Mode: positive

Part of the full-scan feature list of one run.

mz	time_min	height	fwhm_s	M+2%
229.139	7.66	6.5e3	11	-
506.360	7.66	5.9e3	4	-
387.182	7.66	2.1e4	3	34
375.226	7.67	2.0e4	3	-
359.243	7.67	4.5e3	2	-
438.304	7.67	4.8e3	23	-
383.279	7.67	4.5e3	8	-
583.323	7.68	6.5e3	12	-
623.315	7.68	1.2e4	14	-
546.486	7.68	8.1e3	4	-
599.503	7.68	5.2e3	26	-
626.399	7.68	4.9e3	5	-
723.494	7.69	1.7e4	3	-
481.266	7.69	1.7e4	3	-
769.579	7.69	1.6e4	3	-
361.234	7.69	1.6e4	6	-
824.552	7.69	1.1e4	4	-
808.873	7.69	1.1e4	2	-
836.609	7.69	9.9e3	4	-
792.584	7.69	9.6e3	3	-
783.074	7.69	9.5e3	2	-
639.391	7.69	9.2e3	3	-
344.240	7.69	8.3e3	3	24
764.547	7.69	8.2e3	3	-
175.147	7.69	8.1e3	3	-
189.164	7.69	7.0e3	3	-
437.193	7.69	6.0e3	11	-
149.131	7.69	5.8e3	2	-
147.116	7.69	5.5e3	3	-
179.142	7.69	5.4e3	3	-
163.147	7.69	5.3e3	3	-
574.380	7.69	5.1e3	3	-
133.100	7.69	4.9e3	1	-
565.312	7.69	4.8e3	7	-
625.518	7.69	4.4e3	19	-
421.269	7.69	4.4e3	11	-
303.218	7.69	4.3e3	3	-
601.516	7.69	4.1e3	18	-
628.537	7.69	4.0e3	42	-
709.376	7.69	4.0e3	3	-
259.242	7.69	4.0e3	3	-
794.591	7.69	2.3e4	3	58
828.549	7.69	2.0e4	3	-
876.567	7.69	1.6e4	3	28
335.164	7.69	1.6e4	4	-
437.301	7.69	1.5e4	25	-
459.284	7.69	1.3e4	15	-
725.830	7.69	1.2e4	2	-
741.534	7.69	1.1e4	3	-
666.480	7.69	1.0e4	4	-
742.552	7.69	9.7e3	3	-
707.376	7.69	9.6e3	3	-
790.560	7.69	9.6e3	4	-
393.198	7.69	9.0e3	3	-
816.581	7.69	8.9e3	3	-
830.563	7.69	8.8e3	3	-
848.538	7.69	8.6e3	3	-
301.075	7.69	8.3e3	25	-
360.220	7.69	7.8e3	3	-
740.554	7.69	7.6e3	3	-
854.565	7.69	7.5e3	3	29
161.131	7.69	7.1e3	3	-
341.162	7.69	6.1e3	4	-
207.171	7.69	5.9e3	2	-
193.157	7.69	5.9e3	3	-
818.597	7.69	5.6e3	3	-
461.184	7.69	5.1e3	3	-
709.494	7.69	4.8e3	48	-
465.235	7.69	4.7e3	3	-
749.509	7.69	4.3e3	3	-
221.224	7.69	4.2e3	3	-
729.584	7.69	4.2e3	5	-
797.623	7.69	4.1e3	4	-
577.519	7.70	8.0e3	36	-
599.502	7.70	4.5e3	17	-
641.377	7.70	4.1e3	4	-
182.961	7.72	4.3e3	93	-
494.316	7.73	8.3e3	28	-
460.276	7.76	4.4e3	21	-
735.570	7.77	4.1e3	4	-
628.508	7.78	5.7e3	2	-
510.355	7.79	1.5e4	3	-
361.236	7.79	1.4e4	5	-
621.439	7.79	1.2e4	68	-
210.127	7.79	6.8e3	3	-
516.384	7.80	4.2e3	17	-
552.402	7.80	1.4e4	3	-
584.473	7.80	6.8e3	3	-
471.328	7.80	4.1e3	8	-
574.383	7.81	8.9e3	3	-
236.070	7.81	4.8e3	7	-
331.262	7.81	2.2e4	2	-
665.465	7.81	8.5e3	52	-
375.226	7.82	1.3e4	3	-
489.361	7.82	7.8e3	77	-
387.182	7.82	6.2e3	3	-
437.195	7.82	5.2e3	3	-
445.335	7.82	4.1e3	34	-
512.503	7.82	2.6e4	3	7
357.299	7.82	9.9e3	3	-
